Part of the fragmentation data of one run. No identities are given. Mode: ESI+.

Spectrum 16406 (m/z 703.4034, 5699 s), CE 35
Mass      INTENSITY
453.2460  252
454.3691  55
491.2958  1000
492.3906  245
686.5480  56

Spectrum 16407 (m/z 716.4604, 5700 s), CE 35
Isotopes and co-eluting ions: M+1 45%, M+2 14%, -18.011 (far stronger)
Mass      INTENSITY
253.2256  553
270.9792  323
304.3510  502
349.1208  403
366.8853  636
407.2090  528
415.4418  354
499.5405  456
506.8417  412
534.5200  833
542.5934  337
631.9019  324
698.3517  1000
699.4363  408

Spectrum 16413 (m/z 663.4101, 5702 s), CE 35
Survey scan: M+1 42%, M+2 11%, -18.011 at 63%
Mass      INTENSITY
267.1699  133
269.2490  116
307.3539  68
309.2670  69
341.3698  54
359.3323  62
433.2414  58
501.4647  602
517.3218  69
519.4062  148
529.3922  95
609.4123  134
627.3242  321
645.3092  1000

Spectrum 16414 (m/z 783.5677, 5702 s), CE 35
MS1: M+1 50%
Mass      INTENSITY
461.3568  460
477.4034  274
487.2725  483
502.6722  520
503.4123  676
603.3290  460
605.3879  434
621.1207  349
635.2767  285
662.7617  470
667.0541  273
719.3062  606
737.3116  1000
765.3578  546

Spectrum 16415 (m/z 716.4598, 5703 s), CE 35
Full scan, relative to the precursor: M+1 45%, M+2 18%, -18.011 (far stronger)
Mass      INTENSITY
298.1258  313
341.0615  357
365.9630  518
387.8071  273
417.1866  357
440.3929  429
463.4977  366
480.7852  317
495.0496  483
668.3630  300
669.9110  282
680.7613  639
698.3615  1000
699.5055  972

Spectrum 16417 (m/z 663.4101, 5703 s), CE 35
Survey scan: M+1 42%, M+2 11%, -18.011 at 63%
Mass      INTENSITY
211.2575  158
267.1761  166
338.2208  128
343.3010  131
412.2928  125
413.3150  131
433.5166  140
467.9910  122
502.4043  408
503.3472  334
605.5861  166
629.4674  251
647.3517  1000
648.0715  187

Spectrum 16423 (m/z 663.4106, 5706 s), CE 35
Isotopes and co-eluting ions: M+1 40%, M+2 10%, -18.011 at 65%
Mass      INTENSITY
267.1536  143
269.2522  90
307.3099  96
309.3301  88
341.2574  81
359.2971  80
413.3581  77
433.3234  65
501.3840  593
519.4365  168
529.4793  137
609.3653  134
627.4091  359
645.3276  1000

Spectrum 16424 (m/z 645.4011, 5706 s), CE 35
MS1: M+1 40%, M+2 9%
Mass      INTENSITY
269.1236  295
307.2692  115
323.2796  144
339.1970  151
341.2172  306
359.2024  229
395.1992  238
415.3854  284
433.2693  375
501.3568  123
571.3298  120
591.3090  144
609.3620  621
627.3823  1000

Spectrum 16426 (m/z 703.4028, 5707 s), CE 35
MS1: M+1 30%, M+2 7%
Mass      INTENSITY
453.2617  271
491.3242  1000

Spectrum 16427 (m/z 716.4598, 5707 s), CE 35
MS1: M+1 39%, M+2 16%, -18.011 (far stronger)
Mass      INTENSITY
247.0753  204
317.0449  204
375.8293  432
412.3548  438
437.2237  269
611.1539  303
628.5143  276
631.2217  445
636.7454  271
659.2020  265
663.2375  412
670.1350  207
682.2706  470
698.4178  1000

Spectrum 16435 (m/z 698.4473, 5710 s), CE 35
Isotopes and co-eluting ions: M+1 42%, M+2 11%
Mass      INTENSITY
307.2741  33
409.4062  24
483.3895  74
501.3886  1000
627.3007  40
645.4116  420
663.3837  113

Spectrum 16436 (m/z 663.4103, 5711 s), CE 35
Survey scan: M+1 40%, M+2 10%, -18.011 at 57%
Mass      INTENSITY
267.2515  124
269.1657  82
307.2839  129
309.2802  71
341.2468  65
411.2894  74
413.2433  98
433.1924  71
501.3678  758
519.4465  134
529.4000  172
609.5107  170
627.4706  300
645.3846  1000

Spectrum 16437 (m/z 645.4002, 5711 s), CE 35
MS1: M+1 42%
Mass      INTENSITY
269.2889  240
305.3011  141
307.2734  120
323.2785  179
339.2202  115
341.2265  362
359.2949  249
395.1794  194
415.3271  279
433.2661  422
501.4840  137
591.4515  113
609.4489  612
627.3530  1000

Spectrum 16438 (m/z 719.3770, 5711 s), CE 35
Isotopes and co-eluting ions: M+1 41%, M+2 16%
Mass      INTENSITY
276.9952  35
355.3146  42
368.0261  34
469.1642  492
473.2321  46
489.4384  57
507.2477  1000
519.2601  46
523.2870  35
584.4403  46
631.6696  44
659.5502  38
700.5982  105
701.6490  99

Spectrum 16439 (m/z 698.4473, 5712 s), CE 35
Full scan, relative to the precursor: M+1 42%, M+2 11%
Mass      INTENSITY
391.3246  92
415.3046  70
422.3358  61
429.0516  70
444.7452  74
469.2949  189
487.4124  74
501.6522  330
502.5220  521
503.4154  1000
647.4501  736
663.7328  90
664.6735  84
665.2996  289

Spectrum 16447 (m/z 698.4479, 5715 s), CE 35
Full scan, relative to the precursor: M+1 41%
Mass      INTENSITY
307.3205  33
409.3063  27
483.2968  83
501.3834  1000
519.3516  23
627.4379  36
645.4107  432
663.2910  113

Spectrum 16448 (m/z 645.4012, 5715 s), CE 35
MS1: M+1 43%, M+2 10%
Mass      INTENSITY
269.2363  262
305.2410  104
307.2646  132
323.3357  175
339.2336  130
341.2781  328
359.3124  263
395.2377  284
415.3314  244
433.2764  404
501.4474  132
591.2876  128
609.4099  592
627.4413  1000

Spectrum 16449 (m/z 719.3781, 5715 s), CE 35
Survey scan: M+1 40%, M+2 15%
Mass      INTENSITY
314.0257  52
341.0562  48
353.3068  40
407.1270  62
469.2570  262
487.7158  42
489.0589  55
507.1704  1000
543.2836  53
584.4969  40
629.6365  41
645.4557  52
700.6487  140
701.6655  68

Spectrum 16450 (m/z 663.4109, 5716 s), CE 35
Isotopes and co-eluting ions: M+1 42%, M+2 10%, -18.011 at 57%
Mass      INTENSITY
267.1743  116
308.8435  99
341.1801  120
500.3034  104
501.4828  418
502.4714  485
519.4639  107
520.3130  163
530.3162  142
610.4747  99
627.3873  101
628.3504  511
645.2471  204
646.4734  1000

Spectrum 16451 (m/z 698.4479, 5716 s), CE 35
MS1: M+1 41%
Mass      INTENSITY
233.2928  50
355.1868  47
367.1978  53
411.2105  46
444.8824  130
469.1141  136
485.3915  53
487.1608  106
501.3281  119
502.3829  418
503.4122  1000
629.2702  56
647.3646  541
665.1137  206

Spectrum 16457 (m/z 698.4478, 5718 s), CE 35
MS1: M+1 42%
Mass      INTENSITY
307.2626  33
409.3597  22
483.4717  72
501.3779  1000
627.5173  28
645.4136  420
662.8589  71
663.5143  58

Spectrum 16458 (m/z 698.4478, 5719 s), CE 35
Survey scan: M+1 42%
Mass      INTENSITY
307.2103  28
409.4052  20
483.4630  79
501.3673  913
502.4269  161
519.4507  38
627.5290  38
645.3626  1000
646.4975  107
662.1217  33
663.1378  396
664.3588  25
680.3901  29
681.1402  25

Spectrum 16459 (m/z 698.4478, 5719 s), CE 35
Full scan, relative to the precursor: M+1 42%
Mass      INTENSITY
341.1820  98
360.2795  102
428.5059  135
444.8585  337
469.2179  106
484.4716  98
487.2014  101
501.2826  180
502.4683  695
503.3006  813
645.1879  89
646.7115  89
647.4630  1000
665.0705  243

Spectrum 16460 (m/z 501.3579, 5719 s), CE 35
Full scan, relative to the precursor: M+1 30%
Mass      INTENSITY
149.0453  171
159.0729  239
177.1406  156
195.1217  442
213.0930  115
215.2438  206
253.1871  107
269.2068  141
289.1954  146
391.3101  414
409.3370  1000
427.3030  280
445.3889  281
483.3546  912

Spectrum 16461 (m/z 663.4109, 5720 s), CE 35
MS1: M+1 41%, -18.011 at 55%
Mass      INTENSITY
267.3163  113
269.1786  151
307.1749  158
414.2167  130
501.4390  254
502.4755  657
518.1232  127
519.4880  126
520.5140  223
530.4941  164
610.5545  212
628.4318  434
645.5374  425
646.4235  1000

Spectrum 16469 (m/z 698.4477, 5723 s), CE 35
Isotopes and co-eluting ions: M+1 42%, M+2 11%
Mass      INTENSITY
308.8690  27
373.0939  35
413.2380  48
483.4213  38
501.3967  1000
502.4601  646
639.2134  31
645.2988  815
646.2885  492
655.6540  41
662.4949  98
663.3264  235
664.3654  150
680.5581  65

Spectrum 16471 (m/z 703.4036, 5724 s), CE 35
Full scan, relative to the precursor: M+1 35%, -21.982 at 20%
Mass      INTENSITY
453.2880  276
491.2545  1000

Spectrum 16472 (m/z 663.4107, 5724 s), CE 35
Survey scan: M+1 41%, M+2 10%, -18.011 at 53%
Mass      INTENSITY
267.1719  266
307.2917  140
427.5178  135
446.1674  123
501.4000  358
502.4623  838
519.5661  149
520.5938  242
530.5330  126
608.0061  313
610.7023  149
628.4470  670
645.4966  285
646.4243  1000

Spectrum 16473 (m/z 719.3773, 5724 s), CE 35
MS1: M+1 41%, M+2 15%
Mass      INTENSITY
334.0497  29
469.2682  303
470.3971  62
503.6696  20
507.2421  1000
508.3924  174
515.4454  43
522.1902  25
661.1325  36
673.5209  23
683.3997  30
688.3227  81
701.7432  110
702.7322  51

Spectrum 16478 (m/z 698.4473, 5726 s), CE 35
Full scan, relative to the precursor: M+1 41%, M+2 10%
Mass      INTENSITY
386.3948  67
455.2110  58
483.2821  67
484.4698  93
501.3470  615
502.4052  1000
627.2460  74
645.5082  612
646.5115  483
662.4780  53
663.1633  162
663.7877  94
664.4457  193
680.9445  151

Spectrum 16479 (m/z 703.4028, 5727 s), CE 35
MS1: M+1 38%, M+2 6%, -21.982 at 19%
Mass      INTENSITY
453.3027  272
491.3008  1000

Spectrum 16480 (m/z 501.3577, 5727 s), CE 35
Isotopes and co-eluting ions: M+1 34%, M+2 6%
Mass      INTENSITY
149.0193  162
158.9707  251
177.1288  106
195.1635  406
215.0998  263
269.2178  139
289.1437  142
391.2687  516
403.4127  245
409.3886  1000
427.3625  367
445.3731  275
465.4110  146
483.3527  900

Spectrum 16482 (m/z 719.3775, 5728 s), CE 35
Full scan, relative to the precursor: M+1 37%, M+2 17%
Mass      INTENSITY
253.2390  27
285.2286  37
367.1308  77
469.1930  341
470.3849  99
489.3776  29
507.1742  1000
508.2998  272
548.3051  61
585.5540  70
631.5491  35
687.3848  38
701.4966  61
703.1195  36

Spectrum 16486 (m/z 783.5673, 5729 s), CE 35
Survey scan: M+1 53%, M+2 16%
Mass      INTENSITY
410.3389  205
425.1380  259
438.0565  223
503.5251  335
521.3519  316
543.5867  253
593.1503  320
617.3846  319
631.4669  223
719.3447  452
733.6002  282
737.3157  1000
764.7458  278
765.7102  568

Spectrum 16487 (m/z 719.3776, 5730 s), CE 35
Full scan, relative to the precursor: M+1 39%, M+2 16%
Mass      INTENSITY
280.0290  31
399.6594  64
469.1766  458
470.3548  53
507.2088  1000
508.2880  164
571.1876  33
591.4279  51
622.4583  51
645.4090  31
674.5364  41
683.1036  44
688.6874  45
701.3568  146

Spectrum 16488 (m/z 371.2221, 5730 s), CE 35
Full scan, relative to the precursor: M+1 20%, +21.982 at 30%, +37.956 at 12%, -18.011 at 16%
Mass      INTENSITY
165.0105  146
176.8949  181
189.0045  172
197.8437  109
241.3024  136
247.0312  127
287.3032  123
294.1699  120
297.2534  144
311.3456  110
313.2040  136
327.3207  134
353.3830  1000
355.0415  488

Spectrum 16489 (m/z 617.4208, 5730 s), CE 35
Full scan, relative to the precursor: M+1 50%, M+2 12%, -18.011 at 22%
Mass      INTENSITY
196.9754  72
221.1552  82
225.0816  76
263.1854  76
355.1363  80
363.1619  69
365.2875  58
393.2987  100
431.4536  214
487.3680  63
499.4579  57
559.3603  163
581.5023  139
599.4296  1000

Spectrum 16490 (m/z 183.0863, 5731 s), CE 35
Mass      INTENSITY
98.8684   27
110.9509  36
123.0469  24
128.8703  106
146.9612  572
164.9756  1000

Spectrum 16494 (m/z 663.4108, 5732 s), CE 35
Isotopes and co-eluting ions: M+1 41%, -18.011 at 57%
Mass      INTENSITY
267.1251  90
269.3307  70
323.1449  48
341.2697  80
359.3423  74
413.3980  51
501.3856  435
519.2308  115
551.3015  98
603.4131  60
607.3619  178
609.2819  146
627.4327  303
645.3168  1000

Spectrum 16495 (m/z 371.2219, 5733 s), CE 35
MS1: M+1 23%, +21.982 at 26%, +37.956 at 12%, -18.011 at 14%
Mass      INTENSITY
133.0372  75
165.0715  102
177.0307  165
191.2195  68
195.1662  57
203.1987  168
239.0202  65
271.2600  120
273.0495  144
323.8539  51
335.3490  84
353.4210  1000
355.1771  585
356.2589  61

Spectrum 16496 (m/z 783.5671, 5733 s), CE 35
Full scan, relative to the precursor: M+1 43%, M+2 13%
Mass      INTENSITY
441.0822  146
503.2160  551
521.2256  229
535.2197  156
548.3918  140
567.5562  216
582.4218  151
591.3959  152
621.7188  179
719.6785  227
736.2006  156
737.3118  1000
747.0692  197
765.7805  156

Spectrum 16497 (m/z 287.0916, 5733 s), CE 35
Mass      INTENSITY
201.0029  22
202.9573  1000

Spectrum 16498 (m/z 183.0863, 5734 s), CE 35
Mass      INTENSITY
68.9930   39
99.0279   26
110.9731  34
122.9969  21
128.9190  105
147.0365  636
164.9801  1000

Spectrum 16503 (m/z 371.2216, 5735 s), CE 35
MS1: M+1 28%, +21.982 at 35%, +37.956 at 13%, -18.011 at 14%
Mass      INTENSITY
133.1449  98
136.8409  72
149.0071  70
165.1158  120
204.9438  108
231.0664  93
255.1660  62
271.2092  209
273.1453  63
283.1056  102
309.1006  67
339.3840  86
353.3172  1000
355.0353  337

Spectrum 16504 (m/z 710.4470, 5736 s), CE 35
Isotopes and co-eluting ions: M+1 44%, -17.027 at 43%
Mass      INTENSITY
366.1997  122
380.1333  419
382.9453  162
527.2569  147
554.6227  164
597.5018  845
598.5095  1000
616.0604  183
624.2011  261
635.5128  420
642.9252  200
650.1718  200
691.5240  519
693.3110  198

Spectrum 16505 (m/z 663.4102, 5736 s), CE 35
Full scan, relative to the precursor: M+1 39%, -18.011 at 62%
Mass      INTENSITY
211.2710  104
233.2676  80
267.2473  167
269.1531  120
307.1313  104
343.2075  79
501.3691  429
529.5225  79
551.2025  210
591.4276  116
607.3436  270
609.3942  141
627.3587  418
645.4039  1000

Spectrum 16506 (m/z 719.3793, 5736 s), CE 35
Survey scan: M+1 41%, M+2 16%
Mass      INTENSITY
469.2075  455
489.6873  81
493.4274  182
507.2714  1000
521.4299  339
561.4384  127
575.7314  121
584.4160  133
589.2488  106
648.8854  89
659.4722  151
672.9155  198
674.9890  230
700.3610  122

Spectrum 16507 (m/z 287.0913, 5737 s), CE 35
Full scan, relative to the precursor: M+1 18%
Mass      INTENSITY
201.0069  23
202.1364  40
203.0168  1000

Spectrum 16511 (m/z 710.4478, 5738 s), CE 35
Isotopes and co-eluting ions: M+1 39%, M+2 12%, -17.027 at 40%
Mass      INTENSITY
423.3411  121
463.3974  187
510.8121  147
513.1223  192
580.5443  197
597.4821  1000
598.5579  646
609.2698  141
632.6405  117
635.0136  121
650.3837  133
675.4111  115
691.5816  303
692.8807  146

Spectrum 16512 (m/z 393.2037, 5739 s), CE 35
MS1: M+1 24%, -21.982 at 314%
Mass      INTENSITY
147.1780  32
149.0426  38
190.1643  32
203.1347  83
207.0650  31
211.2542  36
226.2339  86
295.1383  105
310.1149  46
357.2131  31
365.2421  102
375.1222  465
376.3581  37
378.2357  1000

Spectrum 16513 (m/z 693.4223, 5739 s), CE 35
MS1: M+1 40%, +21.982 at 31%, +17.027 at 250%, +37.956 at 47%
Mass      INTENSITY
335.2620  660
391.4149  613
449.0529  764
493.3795  650
505.3694  531
509.2396  921
513.1516  715
531.5576  606
549.3018  900
619.2932  1000
632.7296  729
647.1556  617
657.3735  932
675.3900  821

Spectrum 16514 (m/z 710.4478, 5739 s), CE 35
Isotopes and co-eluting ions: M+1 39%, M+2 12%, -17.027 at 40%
Mass      INTENSITY
285.2739  261
292.3055  322
425.0424  261
433.1196  260
513.3005  443
527.1268  259
528.4632  281
577.2166  345
580.3979  472
591.7200  299
598.9451  1000
611.4073  346
651.5695  381
693.6014  468

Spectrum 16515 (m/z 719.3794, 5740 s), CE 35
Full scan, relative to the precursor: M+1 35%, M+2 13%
Mass      INTENSITY
371.4502  452
385.4127  358
413.3441  304
469.3755  379
491.1852  338
492.4454  562
494.4267  586
507.3431  1000
521.2559  305
589.0479  423
651.1798  328
657.7443  319
687.5590  282
701.4951  702

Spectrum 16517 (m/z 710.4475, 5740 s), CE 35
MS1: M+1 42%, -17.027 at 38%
Mass      INTENSITY
361.4089  140
375.2617  195
466.5118  113
467.2256  165
474.5091  169
523.3146  148
529.8522  164
597.4913  1000
598.6052  979
650.4509  139
661.5959  174
664.5432  162
679.1833  114
692.5323  519

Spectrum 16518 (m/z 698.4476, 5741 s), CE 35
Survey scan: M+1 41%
Mass      INTENSITY
307.3104  33
409.2484  41
483.5074  62
501.4031  1000
519.2809  30
627.3664  26
645.4073  480
663.2220  155

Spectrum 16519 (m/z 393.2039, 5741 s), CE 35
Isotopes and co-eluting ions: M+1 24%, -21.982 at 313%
Mass      INTENSITY
162.0533  24
202.9429  50
226.1772  60
255.0119  29
295.2296  65
309.2742  22
310.1201  23
333.4133  21
335.2543  27
337.1682  23
339.2639  20
365.1978  41
375.1465  392
378.1777  1000

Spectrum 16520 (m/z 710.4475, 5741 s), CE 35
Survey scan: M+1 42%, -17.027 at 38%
Mass      INTENSITY
323.1083  315
407.0770  431
411.2332  252
511.3168  268
521.3443  319
535.3214  261
548.2452  287
551.2407  242
597.1696  392
599.5962  238
623.4994  396
627.4769  252
651.4456  1000
693.6626  668

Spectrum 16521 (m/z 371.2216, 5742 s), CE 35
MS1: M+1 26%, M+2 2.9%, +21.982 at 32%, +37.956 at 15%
Mass      INTENSITY
165.1474  56
175.9108  47
203.0936  64
205.1834  50
232.2278  91
272.2692  128
283.2182  139
326.2180  70
342.3468  49
343.4205  45
344.7595  42
353.3997  39
354.3287  1000
355.3368  124

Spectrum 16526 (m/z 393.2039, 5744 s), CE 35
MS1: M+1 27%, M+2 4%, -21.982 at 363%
Mass      INTENSITY
190.1114  56
203.1089  46
226.0971  73
279.0692  22
295.2012  34
309.2817  38
365.3360  59
375.2524  318
376.1289  20
378.2209  1000

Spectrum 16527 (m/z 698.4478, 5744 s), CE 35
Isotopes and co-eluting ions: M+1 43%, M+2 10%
Mass      INTENSITY
307.2418  34
409.3252  26
483.4329  64
501.3336  1000
519.2311  21
599.5220  21
645.2946  381
662.6520  38
663.4413  105

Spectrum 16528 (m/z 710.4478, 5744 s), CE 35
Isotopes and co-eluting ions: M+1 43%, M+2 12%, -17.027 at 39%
Mass      INTENSITY
279.0649  401
321.2014  469
425.3134  459
426.6509  469
511.5584  618
516.2187  499
527.1545  1000
529.4001  538
599.2471  758
607.8331  697
625.5515  382
651.8832  423
681.7693  392
693.5494  471

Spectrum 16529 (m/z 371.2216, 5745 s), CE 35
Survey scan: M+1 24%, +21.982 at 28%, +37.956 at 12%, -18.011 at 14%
Mass      INTENSITY
151.0521  34
190.9602  57
203.2014  81
231.2567  40
232.0934  64
272.2728  57
283.2346  66
298.2251  53
309.1295  34
331.2708  33
336.1532  102
353.3340  42
354.3417  1000
355.2710  35

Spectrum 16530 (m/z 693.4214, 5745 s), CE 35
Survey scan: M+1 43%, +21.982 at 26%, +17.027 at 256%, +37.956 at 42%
Mass      INTENSITY
401.2522  415
498.9904  398
513.4192  460
519.8005  1000
520.4575  627
521.3324  399
531.4447  438
573.4442  384
605.3447  335
637.4775  421
661.4616  590
673.9116  432
674.5327  340
675.5181  572

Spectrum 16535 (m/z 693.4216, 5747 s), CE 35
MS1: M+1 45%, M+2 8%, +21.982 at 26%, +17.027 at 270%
Mass      INTENSITY
257.1724  297
401.1718  220
433.0865  239
455.3505  344
475.3087  227
477.3033  273
513.4135  240
520.4901  429
563.2856  283
578.8099  266
635.2369  542
657.2861  462
675.0955  1000
675.8250  580

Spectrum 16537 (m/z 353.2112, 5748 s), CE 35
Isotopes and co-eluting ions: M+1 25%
Mass      INTENSITY
149.0531  124
151.0752  121
163.0508  187
191.1379  182
203.1171  750
215.0358  119
225.1865  82
253.1230  348
255.1618  1000
269.1959  316
271.2244  300
279.1345  88
297.2338  149
335.3243  500

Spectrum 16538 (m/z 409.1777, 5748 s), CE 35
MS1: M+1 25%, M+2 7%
Mass      INTENSITY
211.0717  97
237.0643  189
283.2681  166
320.7396  93
332.3724  95
334.9997  160
341.1648  104
348.2956  70
351.3304  143
372.2272  165
373.2950  158
390.4138  1000
391.4135  797
394.3045  75

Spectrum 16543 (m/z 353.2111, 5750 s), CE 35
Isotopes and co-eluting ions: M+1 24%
Mass      INTENSITY
149.0646  127
151.0634  105
163.1384  191
191.0731  196
203.2156  799
215.1962  137
225.1253  100
253.1254  365
255.2022  1000
269.1841  382
271.1999  283
279.2473  104
297.2003  239
335.3173  634

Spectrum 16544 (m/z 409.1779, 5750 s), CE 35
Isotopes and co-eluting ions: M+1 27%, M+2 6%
Mass      INTENSITY
240.9118  104
251.1263  148
259.0305  69
295.2147  88
296.3631  162
327.3696  106
331.8785  83
337.1930  106
351.2079  184
365.0580  69
373.1559  180
381.3088  119
390.3773  1000
391.3742  997

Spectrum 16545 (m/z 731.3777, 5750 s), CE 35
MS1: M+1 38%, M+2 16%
Mass      INTENSITY
376.0834  144
481.3318  216
501.3782  182
507.2974  1000
519.4383  122
533.2263  258
549.3389  137
587.2474  119
619.3331  111
669.1347  122
677.2274  216
695.3544  132
712.7002  514
713.3102  391

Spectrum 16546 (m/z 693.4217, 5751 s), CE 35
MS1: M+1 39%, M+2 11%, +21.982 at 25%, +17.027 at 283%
Mass      INTENSITY
335.3283  316
368.7344  616
407.0708  325
411.1082  479
421.3166  256
530.7189  328
562.3792  260
605.5426  255
611.0886  298
616.3362  248
658.3112  235
663.2596  1000
675.8958  903
676.6280  792

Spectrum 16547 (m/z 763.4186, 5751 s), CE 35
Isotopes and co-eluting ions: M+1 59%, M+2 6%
Mass      INTENSITY
401.2825  296
419.7792  335
426.3116  363
555.4273  280
558.9239  363
579.3218  428
583.8089  463
587.3438  390
647.3571  329
675.3936  590
715.4906  672
744.8405  565
745.5443  1000
746.4574  387

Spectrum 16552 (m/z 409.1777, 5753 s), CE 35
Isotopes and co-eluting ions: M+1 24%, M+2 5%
Mass      INTENSITY
213.1273  56
321.0975  56
332.1732  55
334.2368  68
335.0009  81
341.2543  133
349.3492  202
351.3253  255
362.0743  86
363.3014  188
367.6732  53
373.3820  79
390.4420  1000
391.2913  705

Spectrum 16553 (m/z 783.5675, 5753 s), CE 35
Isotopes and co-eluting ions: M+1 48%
Mass      INTENSITY
307.2039  96
367.2813  268
403.0717  102
453.0401  90
503.2476  484
521.3724  321
523.4039  169
593.4413  168
597.2436  92
651.5311  179
719.1307  109
747.2343  1000
751.4767  181
765.4451  252

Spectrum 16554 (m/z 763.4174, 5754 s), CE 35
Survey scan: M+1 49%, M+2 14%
Mass      INTENSITY
411.2617  700
426.4004  575
452.4700  642
463.4579  621
475.5752  474
517.5679  681
521.6689  434
545.5599  468
551.5501  878
595.5982  538
674.5738  525
729.1443  1000
744.5760  467
745.5962  801

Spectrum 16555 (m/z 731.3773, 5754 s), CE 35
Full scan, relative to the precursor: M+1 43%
Mass      INTENSITY
289.1541  128
413.3007  157
481.1615  294
501.3522  136
507.1884  1000
529.3801  143
601.6203  170
671.1208  164
677.0643  114
689.8906  193
694.4825  177
695.4543  160
712.6574  125
713.3783  151

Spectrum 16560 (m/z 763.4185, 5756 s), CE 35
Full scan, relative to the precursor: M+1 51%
Mass      INTENSITY
274.9271  469
427.2617  546
431.2959  629
435.6735  629
445.2695  695
501.2155  754
503.1923  507
552.3914  734
569.6393  1000
671.7407  649
703.4318  661
719.1063  515
733.5886  577
745.5483  886

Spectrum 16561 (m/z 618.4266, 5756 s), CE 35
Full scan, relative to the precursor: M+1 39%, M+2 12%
Mass      INTENSITY
221.2085  228
225.1076  256
233.2770  157
237.1158  239
255.1194  432
337.0647  158
365.2548  152
383.3348  571
414.1753  502
490.5563  426
567.1370  214
582.3730  1000
599.9310  481
600.5621  868

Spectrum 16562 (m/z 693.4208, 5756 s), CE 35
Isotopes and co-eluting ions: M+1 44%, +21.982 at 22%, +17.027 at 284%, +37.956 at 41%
Mass      INTENSITY
203.2331  281
374.1407  208
487.1378  212
515.7932  282
521.3530  290
536.1196  243
577.6880  262
590.7132  242
591.5087  295
622.2383  225
634.0892  215
663.2587  1000
675.5182  234
676.5127  316

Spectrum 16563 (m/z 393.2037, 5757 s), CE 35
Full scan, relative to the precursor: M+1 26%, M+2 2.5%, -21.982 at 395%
Mass      INTENSITY
190.1098  122
191.1794  46
203.0956  82
226.1226  188
295.1915  54
296.1769  86
309.2189  75
311.2680  51
349.1851  58
350.4206  48
375.2639  329
376.2553  330
378.3039  1000
379.3113  936

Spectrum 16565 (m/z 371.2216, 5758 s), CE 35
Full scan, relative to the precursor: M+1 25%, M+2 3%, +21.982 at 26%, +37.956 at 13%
Mass      INTENSITY
132.9754  38
149.1048  110
151.1859  73
165.0905  220
191.1365  67
203.1223  79
221.1378  51
253.2469  97
257.1229  43
269.1702  48
271.2080  184
296.9981  77
335.2944  39
353.1668  1000

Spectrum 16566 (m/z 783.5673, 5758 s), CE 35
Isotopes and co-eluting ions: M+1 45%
Mass      INTENSITY
291.0690  143
402.6631  213
404.6702  147
503.4574  556
521.4483  470
535.3962  171
547.2504  342
599.6790  154
633.3280  156
649.1238  236
723.5224  260
737.4196  194
747.1426  1000
765.2145  211

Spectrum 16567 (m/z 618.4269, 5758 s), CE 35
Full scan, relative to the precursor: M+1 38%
Mass      INTENSITY
207.1260  142
221.1011  241
225.1077  208
233.2019  305
247.1896  136
251.0703  150
255.2087  255
291.1902  145
383.2759  199
414.3590  403
490.3256  327
582.4708  1000
599.7934  205
600.3962  778

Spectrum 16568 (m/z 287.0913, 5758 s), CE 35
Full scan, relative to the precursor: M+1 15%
Mass      INTENSITY
202.9380  1000

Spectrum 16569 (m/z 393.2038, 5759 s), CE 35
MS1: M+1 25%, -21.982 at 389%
Mass      INTENSITY
189.9790  71
191.1038  38
203.1860  63
226.1621  92
227.0801  44
296.3491  53
310.2825  35
365.2195  74
366.3178  43
375.2559  208
376.3332  297
377.3932  58
378.2348  1000
379.3189  870

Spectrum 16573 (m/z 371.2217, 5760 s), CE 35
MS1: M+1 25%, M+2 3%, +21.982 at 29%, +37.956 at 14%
Mass      INTENSITY
133.1150  105
149.0766  87
151.0905  100
165.0160  363
191.1212  178
203.1822  134
205.1834  86
231.1022  79
242.9657  129
271.1926  236
273.2178  102
297.1349  83
352.7867  527
353.3907  1000

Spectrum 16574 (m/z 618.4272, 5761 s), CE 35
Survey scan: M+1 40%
Mass      INTENSITY
221.0288  208
225.0575  149
233.1940  193
271.0604  127
273.0909  151
365.3530  140
383.4212  136
414.3579  231
490.3463  153
526.3736  129
564.4745  138
567.2424  121
582.3609  1000
600.3304  810

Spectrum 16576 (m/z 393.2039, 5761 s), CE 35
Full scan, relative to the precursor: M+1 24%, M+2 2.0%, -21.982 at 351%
Mass      INTENSITY
189.9487  43
203.1285  42
204.0433  35
226.0734  70
227.1437  45
296.2058  49
310.1531  43
360.1890  50
365.1269  40
366.1466  54
375.2339  260
376.2385  303
378.2597  734
379.3347  1000

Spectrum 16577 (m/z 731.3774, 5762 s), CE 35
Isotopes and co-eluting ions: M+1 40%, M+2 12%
Mass      INTENSITY
288.8649  361
395.4287  330
434.9750  321
491.1744  536
501.4949  307
507.2424  912
530.6331  295
569.3580  370
601.5058  327
669.5128  340
671.5908  407
677.6383  304
712.7314  905
713.4294  1000

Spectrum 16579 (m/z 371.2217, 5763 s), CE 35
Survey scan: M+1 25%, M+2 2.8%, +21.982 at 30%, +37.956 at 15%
Mass      INTENSITY
133.0076  137
151.0427  114
165.0772  392
184.2044  86
189.1625  92
203.2189  197
229.0379  136
255.2735  166
257.1426  89
269.2096  85
271.3349  221
283.2548  94
353.2712  1000
355.3170  208

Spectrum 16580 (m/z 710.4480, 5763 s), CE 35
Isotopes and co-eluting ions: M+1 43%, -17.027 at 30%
Mass      INTENSITY
210.1558  144
455.2242  313
489.5035  151
530.9212  195
597.5458  740
598.5986  1000
628.4689  181
639.5953  136
674.3116  157
678.3624  157
682.3478  142
691.0693  225
692.1823  213
693.1232  176

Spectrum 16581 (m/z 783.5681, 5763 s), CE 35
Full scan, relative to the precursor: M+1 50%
Mass      INTENSITY
325.8824  391
460.9138  436
490.5117  414
503.5276  1000
522.4677  525
539.2679  462
549.4290  310
550.3289  287
648.8707  291
738.5161  920
748.4448  341
749.2904  956
766.0560  483
767.2321  537

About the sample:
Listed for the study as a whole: Petroselinum crispum, blank sample
Acquired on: LTQ-FT (Thermo Fisher Scientific)
Sample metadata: tissue: shoot; organism: Petroselinum crispum; treatment: greenhouse grown, 15N labeled
Project: LC-MS analysis of parsley
Accession: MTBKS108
